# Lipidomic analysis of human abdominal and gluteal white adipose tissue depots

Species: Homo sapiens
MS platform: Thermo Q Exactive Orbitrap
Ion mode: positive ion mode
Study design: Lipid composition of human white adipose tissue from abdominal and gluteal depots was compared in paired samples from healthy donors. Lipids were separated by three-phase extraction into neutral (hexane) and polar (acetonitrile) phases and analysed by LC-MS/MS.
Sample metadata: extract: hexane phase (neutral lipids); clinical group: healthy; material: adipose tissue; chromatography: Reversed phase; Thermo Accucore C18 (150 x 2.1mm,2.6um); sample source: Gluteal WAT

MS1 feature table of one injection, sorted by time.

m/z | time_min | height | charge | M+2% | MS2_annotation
884.7716 | 19.81 | 9.4e6 | - | - | TG 53:5, C56H98O6 [M+NH4]+
873.7032 | 19.81 | 6.7e6 | - | - |
872.6577 | 19.81 | 4.8e6 | 1 | - |
974.8235 | 19.81 | 1.8e6 | 1 | - | C63H108NO6+
877.7258 | 19.86 | 3.4e7 | 1 | - |
893.7015 | 19.86 | 4.8e6 | 1 | - |
806.7217 | 19.86 | 3.1e6 | 1 | - | TG 47:2, C50H92O6 [M+NH4]+
872.6330 | 19.86 | 2.2e6 | - | - |
945.7118 | 19.90 | 1.6e6 | - | - |
922.7860 | 19.94 | 1.6e8 | 1 | - |
927.7417 | 19.94 | 4.1e6 | 1 | - |
834.7561 | 19.99 | 6.7e8 | 1 | 18 | TG 49:2, C52H96O6 [M+NH4]+
886.7863 | 19.99 | 4.0e8 | 1 | 20 | TG 53:4, C56H100O6 [M+NH4]+
782.7247 | 19.99 | 2.6e7 | 1 | 18 | TG 45:0, C48H92O6 [M+NH4]+
891.7410 | 19.99 | 9.0e6 | 1 | 23 |
905.7521 | 19.99 | 3.3e6 | - | - |
835.6772 | 19.99 | 2.6e6 | - | - |
535.4729 | 19.99 | 2.2e6 | 1 | - |
839.7107 | 20.03 | 1.8e7 | 1 | 17 | C52H96O6 [M+Na]+
855.6860 | 20.03 | 2.1e6 | 1 | - | C52H96KO6+
780.7068 | 20.03 | 2.0e6 | 1 | - | TG 45:1, C48H90O6 [M+NH4]+
896.7706 | 20.07 | 2.6e7 | 1 | - | TG 54:6, C57H98O6 [M+NH4]+
860.6847 | 20.07 | 5.0e6 | 1 | - |
561.4891 | 20.07 | 1.7e6 | 1 | - | C36H65O4+
860.7715 | 20.12 | 8.4e8 | 1 | 19 | TG 51:3, C54H98O6 [M+NH4]+
950.8173 | 20.12 | 1.2e8 | 1 | 24 | TG 58:7, C61H104O6 [M+NH4]+
865.7262 | 20.12 | 2.1e7 | 1 | 18 | C54H98O6 [M+Na]+
936.8024 | 20.12 | 5.3e6 | 1 | - | TG 57:7, C60H102O6 [M+NH4]+
955.7731 | 20.12 | 3.8e6 | 1 | 21 |
881.6994 | 20.12 | 2.5e6 | 1 | - |
563.5044 | 20.12 | 2.4e6 | 1 | - | C36H68O5 [M+H-H2O]+
391.2847 | 20.12 | 1.6e6 | 1 | - |
808.7403 | 20.16 | 2.9e8 | 1 | 16 |
912.8020 | 20.16 | 3.7e7 | 1 | 23 | TG 55:5, C58H102O6 [M+NH4]+
813.6952 | 20.16 | 8.1e6 | 1 | 20 |
976.8319 | 20.16 | 4.6e6 | 1 | 28 | TG 60:8, C63H106O6 [M+NH4]+
945.7343 | 20.16 | 2.3e6 | 1 | 104 |
924.8019 | 20.20 | 7.3e8 | 1 | 22 | TG 56:6, C59H102O6 [M+NH4]+
929.7566 | 20.20 | 2.1e7 | 1 | 19 | C59H102NaO6+
938.8145 | 20.25 | 4.2e6 | 1 | - |
879.7411 | 20.29 | 3.8e7 | 1 | 21 |
895.7160 | 20.29 | 4.0e6 | 1 | - |
874.9268 | 20.29 | 3.9e6 | - | - |
874.7878 | 20.34 | 3.3e9 | 1 | 19 |
575.5044 | 20.34 | 1.6e7 | 1 | - |
603.5360 | 20.34 | 6.2e6 | 1 | 12 | C39H71O4+
857.7623 | 20.34 | 3.5e6 | - | - |
900.9213 | 20.42 | 3.9e6 | - | - |
900.8019 | 20.47 | 1.7e9 | 1 | 21 |
905.7560 | 20.47 | 1.2e7 | 1 | 26 |
883.7708 | 20.47 | 1.9e6 | 1 | - |
848.7720 | 20.51 | 1.7e9 | 1 | 18 | TG 50:2, C53H98O6 [M+NH4]+
549.4888 | 20.51 | 7.9e6 | 1 | - | C35H66O5 [M+H-H2O]+
848.8398 | 20.55 | 6.4e6 | 1 | - |
878.7988 | 20.69 | 2.0e7 | 1 | - |
874.7184 | 20.69 | 1.8e7 | 1 | 13 |
874.6983 | 20.69 | 1.7e7 | 1 | - |
874.6730 | 20.69 | 6.4e6 | - | - |
577.5202 | 20.69 | 5.7e6 | 1 | 10 | C37H69O4+
601.5201 | 20.69 | 5.7e6 | 1 | - | C39H70O5 [M+H-H2O]+
822.6915 | 20.69 | 4.6e6 | 1 | - |
874.6477 | 20.69 | 3.2e6 | - | - |
875.6242 | 20.69 | 2.0e6 | - | - |
822.7560 | 20.73 | 7.7e8 | 1 | 17 | TG 48:1, C51H96O6 [M+NH4]+
875.9043 | 20.73 | 3.0e6 | - | - |
895.7159 | 20.73 | 2.9e6 | - | - |
879.7410 | 20.77 | 1.9e7 | 1 | - |
827.7103 | 20.77 | 7.7e6 | 1 | 19 | C51H96O6 [M+Na]+
822.8210 | 20.77 | 2.9e6 | 1 | - |
848.6627 | 20.82 | 2.3e6 | - | - |
849.8840 | 20.82 | 1.9e6 | - | - |
853.7269 | 20.86 | 1.6e7 | 1 | 20 | C53H98O6 [M+Na]+
905.7571 | 20.86 | 8.3e6 | - | - |
938.8155 | 20.86 | 3.0e6 | - | - | C60H104O6 [M+NH4]+
888.8021 | 20.90 | 5.4e8 | 1 | 20 | TG 53:3, C56H102O6 [M+NH4]+
796.7403 | 20.90 | 3.0e8 | 1 | 15 | TG 46:0, C49H94O6 [M+NH4]+
952.8331 | 20.90 | 6.4e7 | 1 | 22 | TG 58:6, C61H106O6 [M+NH4]+
523.4731 | 20.90 | 7.0e6 | 1 | 8 | C33H64O5 [M+H-H2O]+
551.5049 | 20.90 | 4.6e6 | 1 | - |
856.7754 | 20.90 | 2.2e6 | 1 | - |
886.7858 | 20.95 | 1.0e7 | 1 | - | TG 53:4, C56H100O6 [M+NH4]+
801.6953 | 20.95 | 5.9e6 | 1 | 18 | C49H94NaO6+
912.8005 | 20.95 | 5.0e6 | 1 | - | TG 55:5, C58H102O6 [M+NH4]+
834.7552 | 20.99 | 1.1e7 | 1 | - | TG 49:2, C52H96O6 [M+NH4]+
950.8174 | 20.99 | 1.0e7 | 1 | - |
589.5200 | 20.99 | 2.7e6 | 1 | - | C38H69O4+
926.8177 | 21.04 | 2.9e8 | 1 | - | TG 56:5, C59H104O6 [M+NH4]+
914.8173 | 21.04 | 9.0e7 | 1 | 22 | TG 55:4, C58H104O6 [M+NH4]+
846.7560 | 21.04 | 3.9e6 | - | - | TG 50:3, C53H96O6 [M+NH4]+
806.7613 | 21.04 | 3.5e6 | 1 | - | C51H96O5 [M+NH4]+
862.7875 | 21.08 | 1.3e9 | 1 | 19 | TG 51:2, C54H100O6 [M+NH4]+
867.7419 | 21.08 | 3.1e7 | 1 | 17 |
563.5044 | 21.08 | 6.0e6 | 1 | - | C36H68O5 [M+H-H2O]+
931.7729 | 21.08 | 5.9e6 | 1 | - | C59H104O6 [M+Na]+
978.8488 | 21.08 | 5.1e6 | 1 | 26 | TG 60:7, C63H108O6 [M+NH4]+
883.7161 | 21.08 | 2.7e6 | 1 | 28 |
845.7597 | 21.08 | 1.8e6 | - | - |
864.8803 | 21.08 | 1.6e6 | - | - |
919.7731 | 21.08 | 1.6e6 | 1 | - |
810.7561 | 21.12 | 6.5e7 | 1 | 16 |
860.7717 | 21.12 | 1.9e7 | 1 | - | TG 51:3, C54H98O6 [M+NH4]+
832.7773 | 21.12 | 4.4e6 | 1 | - | C53H98O5 [M+NH4]+
815.7112 | 21.12 | 2.1e6 | - | - |
882.7925 | 21.12 | 2.0e6 | - | - |
935.7295 | 21.12 | 1.9e6 | 1 | - |
893.7572 | 21.17 | 1.3e7 | 1 | 20 | C56H102NaO6+
808.7394 | 21.17 | 5.7e6 | 1 | - |
892.8153 | 21.17 | 4.7e6 | - | - |
780.7451 | 21.17 | 2.5e6 | 1 | - | C49H94O5 [M+NH4]+
820.7413 | 21.17 | 2.4e6 | - | - | TG 48:2, C51H94O6 [M+NH4]+
836.7721 | 21.21 | 6.1e8 | 1 | 18 | TG 49:1, C52H98O6 [M+NH4]+
841.7273 | 21.21 | 1.8e7 | 1 | 17 | C52H98O6 [M+Na]+
940.8335 | 21.21 | 1.3e7 | 1 | 23 | TG 57:5, C60H106O6 [M+NH4]+
537.4889 | 21.21 | 2.7e6 | 1 | - | C34H65O4+
858.7937 | 21.21 | 2.3e6 | 1 | - |
857.7025 | 21.21 | 1.7e6 | - | - |
907.7723 | 21.30 | 3.9e7 | 1 | 18 |
923.7510 | 21.30 | 2.9e6 | - | - | C57H104KO6+
924.7465 | 21.30 | 2.7e6 | - | - |
902.8189 | 21.34 | 3.2e9 | 1 | 21 | TG 54:3, C57H104O6 [M+NH4]+
885.7970 | 21.34 | 3.0e6 | 1 | - | C57H104O6 [M+H]+
603.5356 | 21.38 | 2.0e7 | 1 | 10 | C39H72O5 [M+H-H2O]+
902.9383 | 21.38 | 8.1e6 | 1 | - |
902.6734 | 21.38 | 3.7e6 | 1 | - |
928.8323 | 21.43 | 1.1e8 | 1 | 25 | TG 56:4, C59H106O6 [M+NH4]+
902.9124 | 21.43 | 2.1e7 | 1 | - |
902.8930 | 21.43 | 1.9e7 | 1 | - |
876.6887 | 21.56 | 5.7e6 | 1 | - |
859.7768 | 21.56 | 3.1e6 | 1 | - | C55H102O6 [M+H]+
877.6655 | 21.56 | 2.1e6 | - | - |
876.8933 | 21.60 | 1.7e7 | 1 | 18 |
876.7337 | 21.60 | 1.4e7 | 1 | - |
897.7292 | 21.60 | 2.2e6 | - | - |
877.6399 | 21.60 | 1.8e6 | - | - |
876.8036 | 21.65 | 2.9e9 | 1 | 19 | TG 52:2, C55H102O6 [M+NH4]+
577.5201 | 21.78 | 1.8e7 | 1 | 10 | C37H69O4+
850.7879 | 21.82 | 1.6e9 | 1 | 18 |
858.7923 | 21.82 | 3.9e6 | 1 | - | C55H100O5 [M+NH4]+
851.9002 | 21.82 | 2.2e6 | - | - |
851.6809 | 21.82 | 1.9e6 | - | - |
855.7424 | 21.86 | 2.1e7 | 1 | 21 |
850.7210 | 21.86 | 6.2e6 | 1 | 27 |
871.7164 | 21.86 | 2.1e6 | 1 | - |
888.8013 | 21.91 | 1.8e7 | 1 | - | TG 53:3, C56H102O6 [M+NH4]+
806.7611 | 21.91 | 1.7e6 | 1 | - | C51H96O5 [M+NH4]+
916.8331 | 21.95 | 1.2e8 | 1 | 21 | TG 55:3, C58H106O6 [M+NH4]+
881.7572 | 21.95 | 2.2e7 | 1 | 20 |
832.7767 | 21.95 | 4.7e6 | 1 | - | C53H102NO5+
884.8065 | 21.95 | 4.6e6 | 1 | - |
575.5044 | 21.95 | 1.6e6 | 1 | - | C37H67O4+
933.7879 | 21.95 | 1.6e6 | 1 | - | C59H106NaO6+
565.5202 | 22.00 | 1.7e6 | 1 | - | C36H69O4+
824.7719 | 22.04 | 4.5e8 | 1 | 17 |
551.5044 | 22.04 | 1.0e7 | 1 | 10 |
825.6938 | 22.04 | 1.7e6 | - | - |
523.4732 | 22.04 | 1.7e6 | 1 | - | C33H64O5 [M+H-H2O]+
862.7868 | 22.08 | 6.5e7 | 1 | - | TG 51:2, C54H100O6 [M+NH4]+
829.7269 | 22.08 | 1.3e7 | 1 | 16 |
834.7925 | 22.08 | 1.2e7 | 1 | 19 | C53H100O5 [M+NH4]+
914.8169 | 22.08 | 4.8e6 | 1 | - | TG 55:4, C58H104O6 [M+NH4]+
867.7458 | 22.08 | 2.0e6 | 1 | - |
890.8180 | 22.13 | 7.6e8 | 1 | 21 | TG 53:2, C56H104O6 [M+NH4]+
954.8488 | 22.13 | 2.9e7 | 1 | - | TG 58:5, C61H108O6 [M+NH4]+
942.8480 | 22.13 | 5.7e6 | 1 | - | TG 57:4, C60H108O6 [M+NH4]+
910.8227 | 22.13 | 3.4e6 | 1 | - |
895.7728 | 22.17 | 2.5e7 | 1 | 19 | C56H104O6 [M+Na]+
860.8083 | 22.17 | 1.3e7 | 1 | - |
874.7866 | 22.17 | 1.2e7 | 1 | - |
919.8448 | 22.17 | 6.4e6 | 1 | 5 |
890.7464 | 22.17 | 3.7e6 | - | - |
591.5360 | 22.17 | 3.3e6 | 1 | - | C38H72O5 [M+H-H2O]+
822.7550 | 22.17 | 3.2e6 | 1 | - | TG 48:1, C51H96O6 [M+NH4]+
911.7490 | 22.17 | 2.3e6 | 1 | 37 |
963.7608 | 22.17 | 2.3e6 | 1 | - |
838.7873 | 22.21 | 8.6e7 | 1 | 17 | TG 49:0, C52H100O6 [M+NH4]+
808.7768 | 22.21 | 1.3e7 | 1 | 19 | C51H98O5 [M+NH4]+
849.7753 | 22.21 | 4.2e6 | - | - |
921.7884 | 22.21 | 3.6e6 | 1 | 25 |
843.7437 | 22.21 | 3.4e6 | 1 | 21 |
980.8631 | 22.21 | 2.6e6 | 1 | - | TG 60:6, C63H110O6 [M+NH4]+
846.7928 | 22.21 | 1.8e6 | 1 | - | C54H104NO5+
864.8029 | 22.30 | 3.3e8 | 1 | 19 | TG 51:1, C54H102O6 [M+NH4]+
836.7704 | 22.30 | 1.5e7 | 1 | - | TG 49:1, C52H98O6 [M+NH4]+
869.7580 | 22.30 | 1.3e7 | 1 | 19 | C54H102O6 [M+Na]+
930.9271 | 22.34 | 3.8e6 | - | - |
930.8494 | 22.39 | 1.1e9 | 1 | 23 |
935.8034 | 22.39 | 3.7e7 | 1 | 21 |
631.5672 | 22.39 | 3.7e6 | 1 | - | C41H75O4+
951.7771 | 22.39 | 3.3e6 | 1 | 36 |
1003.7939 | 22.39 | 2.9e6 | 1 | 27 |
956.8637 | 22.43 | 5.8e7 | 1 | 27 | TG 58:4, C61H110O6 [M+NH4]+
982.8778 | 22.43 | 3.9e6 | 1 | 28 | TG 60:5, C63H112O6 [M+NH4]+
846.7569 | 22.43 | 2.5e6 | - | - | TG 50:3, C53H96O6 [M+NH4]+
782.7595 | 22.43 | 2.4e6 | 1 | - | C49H96O5 [M+NH4]+
961.8220 | 22.43 | 1.8e6 | 1 | - | C61H110NaO6+
886.8256 | 22.48 | 4.9e6 | - | - |
912.8371 | 22.48 | 3.8e6 | - | - |
848.8076 | 22.52 | 1.7e6 | 1 | - |
909.7876 | 22.56 | 5.1e7 | 1 | 20 | C57H106O6 [M+Na]+
925.7613 | 22.56 | 4.4e6 | 1 | 30 | C57H106KO6+
977.7788 | 22.56 | 3.4e6 | 1 | 24 |
904.7418 | 22.61 | 1.6e7 | 1 | 21 |
904.7618 | 22.61 | 1.5e7 | 1 | - |
904.7150 | 22.61 | 5.9e6 | 1 | - |
904.6887 | 22.61 | 3.2e6 | 1 | - |
904.8348 | 22.65 | 2.2e9 | 1 | 21 | TG 54:2, C57H106O6 [M+NH4]+
605.5515 | 22.65 | 1.0e7 | 1 | - | C39H74O5 [M+H-H2O]+
603.5358 | 22.65 | 7.3e6 | 1 | - | C39H71O4+
887.8056 | 22.65 | 2.7e6 | - | - | C57H106O6 [M+H]+
904.9095 | 22.69 | 1.2e7 | 1 | - |
904.9546 | 22.69 | 5.7e6 | 1 | - |
904.9810 | 22.69 | 3.1e6 | - | - |
860.8088 | 22.74 | 1.3e7 | 1 | 17 |
878.8191 | 22.87 | 1.5e9 | 1 | 20 | TG 52:1, C55H104O6 [M+NH4]+
577.5201 | 22.87 | 7.9e6 | 1 | - | C37H69O4+
579.5359 | 22.87 | 5.3e6 | 1 | 7 |
883.7733 | 22.91 | 4.4e7 | 1 | 19 | C55H104O6 [M+Na]+
899.7457 | 22.91 | 3.4e6 | 1 | 20 | C55H104KO6+
834.7919 | 22.96 | 1.0e7 | 1 | - | C53H100O5 [M+NH4]+
951.7584 | 22.96 | 3.6e6 | 1 | 26 |
916.8324 | 23.00 | 1.3e7 | 1 | - | TG 55:3, C58H106O6 [M+NH4]+
944.8641 | 23.00 | 1.1e7 | 1 | - | TG 57:3, C60H110O6 [M+NH4]+
912.8373 | 23.00 | 2.4e6 | 1 | - |
862.8241 | 23.05 | 3.5e7 | 1 | 19 |
861.8128 | 23.05 | 2.2e6 | - | - |
867.7798 | 23.09 | 2.4e6 | 1 | 19 |
848.8091 | 23.09 | 1.8e6 | 1 | - |
852.8033 | 23.13 | 4.4e8 | 1 | 18 |
918.8488 | 23.13 | 1.6e8 | 1 | 22 | TG 55:2, C58H108O6 [M+NH4]+
890.8170 | 23.13 | 3.2e7 | 1 | - | TG 53:2, C56H104O6 [M+NH4]+
857.7580 | 23.13 | 2.6e7 | 1 | 19 |
551.5044 | 23.13 | 3.3e6 | 1 | - |
873.7316 | 23.13 | 2.5e6 | 1 | 17 |
895.7742 | 23.13 | 2.0e6 | 1 | - | C56H104NaO6+
925.7475 | 23.13 | 1.7e6 | 1 | - |
888.8386 | 23.18 | 8.8e6 | 1 | - | C57H110NO5+
923.8041 | 23.18 | 8.7e6 | 1 | 24 |
808.7768 | 23.18 | 2.2e6 | 1 | - |
958.8806 | 23.27 | 1.6e8 | 1 | 24 | TG 58:3, C61H112O6 [M+NH4]+
866.8183 | 23.27 | 5.5e7 | 1 | 19 |
836.8084 | 23.27 | 3.6e7 | 1 | 17 | C53H102O5 [M+NH4]+
872.7734 | 23.27 | 4.7e6 | 1 | - |
871.7737 | 23.27 | 4.7e6 | - | - |
563.5408 | 23.27 | 2.2e6 | 1 | - |
820.7405 | 23.27 | 1.7e6 | - | - | TG 48:2, C51H94O6 [M+NH4]+
984.8959 | 23.31 | 2.4e7 | 1 | 30 | TG 60:4, C63H114O6 [M+NH4]+
963.8354 | 23.31 | 1.3e7 | 1 | 22 | C61H112NaO6+
874.7874 | 23.31 | 1.2e7 | - | - |
900.8028 | 23.31 | 5.6e6 | 1 | - |
841.7634 | 23.31 | 4.8e6 | 1 | 17 |
892.8340 | 23.35 | 1.8e8 | 1 | 20 | TG 53:1, C56H106O6 [M+NH4]+
897.7889 | 23.35 | 1.7e7 | 1 | 26 | C56H106O6 [M+Na]+
989.8513 | 23.35 | 2.0e6 | 1 | 26 |
913.7637 | 23.35 | 1.8e6 | 1 | 26 | C56H106KO6+
361.2225 | 23.35 | 1.6e6 | - | - | Tributyl citrate, C18H32O7 [M+H]+
864.8017 | 23.40 | 1.5e7 | 1 | - | TG 51:1, C54H102O6 [M+NH4]+
914.8550 | 23.40 | 1.6e6 | 1 | - |
848.7718 | 23.44 | 6.8e6 | - | - | TG 50:2, C53H98O6 [M+NH4]+
850.8244 | 23.44 | 2.0e6 | 1 | - |
940.8695 | 23.49 | 1.9e6 | 1 | - |
810.7917 | 23.53 | 6.9e6 | 1 | 17 |
932.8659 | 23.57 | 5.5e8 | 1 | 22 | TG 56:2, C59H110O6 [M+NH4]+
937.8195 | 23.57 | 4.7e7 | 1 | 23 |
953.7938 | 23.57 | 4.8e6 | 1 | 30 |
1005.8087 | 23.57 | 2.7e6 | 1 | 26 |
932.9641 | 23.62 | 3.7e6 | 1 | 20 |
633.5829 | 23.62 | 1.9e6 | 1 | 11 | C41H77O4+
933.9468 | 23.66 | 1.8e6 | - | - |
972.8952 | 23.71 | 8.6e6 | 1 | - | TG 59:3, C62H114O6 [M+NH4]+
888.8401 | 23.71 | 7.9e6 | 1 | - |
916.8712 | 23.71 | 2.9e6 | 1 | - |
1129.0128 | 23.71 | 1.6e6 | 1 | - |
906.8507 | 23.84 | 7.8e8 | 1 | 21 | TG 54:1, C57H108O6 [M+NH4]+
911.8041 | 23.84 | 5.3e7 | 1 | 21 |
979.7913 | 23.84 | 3.9e6 | 1 | 25 |
607.5672 | 23.84 | 1.7e6 | 1 | - |
1155.0280 | 23.84 | 1.6e6 | 1 | - |
927.7779 | 23.88 | 4.9e6 | 1 | 26 | C57H108KO6+
906.9446 | 23.88 | 4.5e6 | 1 | 21 |
605.5516 | 23.88 | 4.3e6 | 1 | - | C39H74O5 [M+H-H2O]+
906.9262 | 23.88 | 2.5e6 | - | - |
862.8243 | 23.93 | 4.5e6 | 1 | - |
890.8554 | 24.06 | 1.7e7 | 1 | 19 |
895.8106 | 24.06 | 3.9e6 | 1 | 19 |
946.8803 | 24.10 | 2.3e7 | 1 | 24 | TG 57:2, C60H112O6 [M+NH4]+
951.8357 | 24.10 | 3.4e6 | 1 | 24 |
974.9092 | 24.10 | 3.3e6 | 1 | 19 |
880.8347 | 24.15 | 1.4e8 | 1 | 20 | TG 52:0, C55H106O6 [M+NH4]+
986.9122 | 24.15 | 3.8e7 | 1 | 25 | TG 60:3, C63H116O6 [M+NH4]+
885.7896 | 24.15 | 2.2e7 | 1 | 19 | C55H106O6 [M+Na]+
991.8675 | 24.15 | 5.7e6 | 1 | 23 | C63H116NaO6+
918.8477 | 24.15 | 4.6e6 | 1 | - | TG 55:2, C58H108O6 [M+NH4]+
1012.9274 | 24.15 | 3.8e6 | 1 | 37 | TG 62:4, C65H118O6 [M+NH4]+
901.7628 | 24.19 | 2.6e6 | 1 | 19 |
864.8403 | 24.28 | 1.5e7 | 1 | 20 |
894.8493 | 24.28 | 1.3e7 | 1 | 20 | TG 53:0, C56H108O6 [M+NH4]+
869.7954 | 24.28 | 5.4e6 | 1 | 17 |
899.8039 | 24.28 | 2.8e6 | - | - |
920.8652 | 24.33 | 2.7e7 | 1 | 22 | TG 55:1, C58H110O6 [M+NH4]+
925.8204 | 24.33 | 6.4e6 | 1 | 23 | C58H110NaO6+
892.8335 | 24.41 | 4.2e6 | 1 | - | TG 53:1, C56H106O6 [M+NH4]+
881.7583 | 24.46 | 3.1e6 | 1 | - | C55H102O6 [M+Na]+
960.8970 | 24.55 | 9.2e7 | 1 | 24 | TG 58:2, C61H114O6 [M+NH4]+
965.8517 | 24.55 | 2.2e7 | 1 | 25 | C61H114O6 [M+Na]+
981.8253 | 24.55 | 3.1e6 | 1 | 27 |
986.9118 | 24.59 | 2.5e7 | 1 | - | TG 60:3, C63H116O6 [M+NH4]+
991.8672 | 24.59 | 6.1e6 | 1 | 26 | C63H116NaO6+
838.8236 | 24.59 | 3.2e6 | 1 | 17 | C53H108NO5+
1000.9268 | 24.59 | 2.5e6 | 1 | 31 | TG 61:3, C64H118O6 [M+NH4]+
944.9024 | 24.64 | 2.6e6 | 1 | 16 |
934.8816 | 24.81 | 1.0e8 | 1 | 22 |
939.8361 | 24.81 | 2.3e7 | 1 | 21 |
955.8096 | 24.81 | 3.0e6 | 1 | 27 |
974.9129 | 24.99 | 8.0e6 | 1 | 26 | TG 59:2, C62H116O6 [M+NH4]+
1014.9443 | 24.99 | 4.5e6 | 1 | 29 | TG 62:3, C65H120O6 [M+NH4]+
918.8872 | 24.99 | 3.3e6 | 1 | 21 |
979.8683 | 24.99 | 2.6e6 | 1 | 24 |
923.8420 | 24.99 | 1.7e6 | 1 | 20 |
908.8657 | 25.17 | 2.3e7 | 1 | 21 | TG 54:0, C57H110O6 [M+NH4]+
913.8211 | 25.17 | 7.6e6 | 1 | 20 | C57H110O6 [M+Na]+
948.8967 | 25.22 | 4.7e6 | 1 | 24 | TG 57:1, C60H114O6 [M+NH4]+
892.8709 | 25.22 | 2.1e6 | 1 | 21 |
953.8521 | 25.22 | 1.6e6 | 1 | 24 |
988.9282 | 25.40 | 4.3e7 | 1 | 25 | TG 60:2, C63H118O6 [M+NH4]+
993.8832 | 25.40 | 1.3e7 | 1 | 25 | C63H118O6 [M+Na]+
1009.8569 | 25.40 | 1.8e6 | 1 | 25 |
1014.9433 | 25.45 | 4.4e6 | 1 | 36 | TG 62:3, C65H120O6 [M+NH4]+
962.9135 | 25.63 | 2.0e7 | 1 | 23 | TG 58:1, C61H116O6 [M+NH4]+
967.8686 | 25.63 | 7.0e6 | 1 | 23 | C61H116NaO6+
1002.9446 | 25.81 | 2.5e6 | 1 | 26 | TG 61:2, C64H120O6 [M+NH4]+
946.9185 | 25.86 | 2.0e6 | 1 | 21 |
879.7432 | 25.86 | 1.7e6 | - | - |
936.8974 | 26.04 | 2.1e6 | 1 | 24 |
976.9289 | 26.04 | 1.7e6 | 1 | 24 | TG 59:1, C62H118O6 [M+NH4]+
1016.9605 | 26.18 | 6.0e6 | 1 | 27 | TG 62:2, C65H122O6 [M+NH4]+
1021.9156 | 26.18 | 2.4e6 | 1 | 25 | C65H122NaO6+
990.9446 | 26.40 | 5.5e6 | 1 | 23 | TG 60:1, C63H120O6 [M+NH4]+
995.8999 | 26.40 | 2.1e6 | 1 | 28 | C63H120NaO6+
327.0087 | 27.22 | 1.6e6 | - | - |
392.2884 | 27.49 | 2.4e6 | - | - |
391.2851 | 27.62 | 8.8e6 | - | - |
327.0786 | 27.62 | 1.6e6 | - | - |
329.0057 | 28.06 | 1.6e6 | - | - |
279.1597 | 28.37 | 1.7e6 | - | - | C16H23O4+
413.2671 | 32.22 | 8.2e6 | - | - |
414.2705 | 32.40 | 2.2e6 | - | - |
335.1259 | 32.53 | 1.7e6 | 1 | - |
301.1416 | 32.57 | 2.2e6 | - | - |
420.8858 | 32.57 | 1.9e6 | - | - |
304.3004 | 32.57 | 1.7e6 | 1 | - | C21H38N [M]+
430.9146 | 32.62 | 2.2e7 | 1 | 2 |
362.9268 | 32.62 | 1.6e7 | 1 | - |
498.9022 | 32.62 | 1.6e7 | 1 | 3 |
566.8897 | 32.62 | 1.2e7 | 1 | 4 |
634.8771 | 32.62 | 1.0e7 | 1 | 4 |
702.8646 | 32.62 | 8.8e6 | 1 | 4 |
770.8520 | 32.62 | 7.4e6 | 1 | - |
838.8394 | 32.62 | 5.9e6 | 1 | - |
906.8265 | 32.62 | 4.3e6 | 1 | - |
294.9394 | 32.62 | 3.1e6 | - | - |
974.8146 | 32.62 | 3.0e6 | 1 | - |
1042.8023 | 32.62 | 2.2e6 | - | - |
1110.7899 | 32.62 | 1.6e6 | - | - |
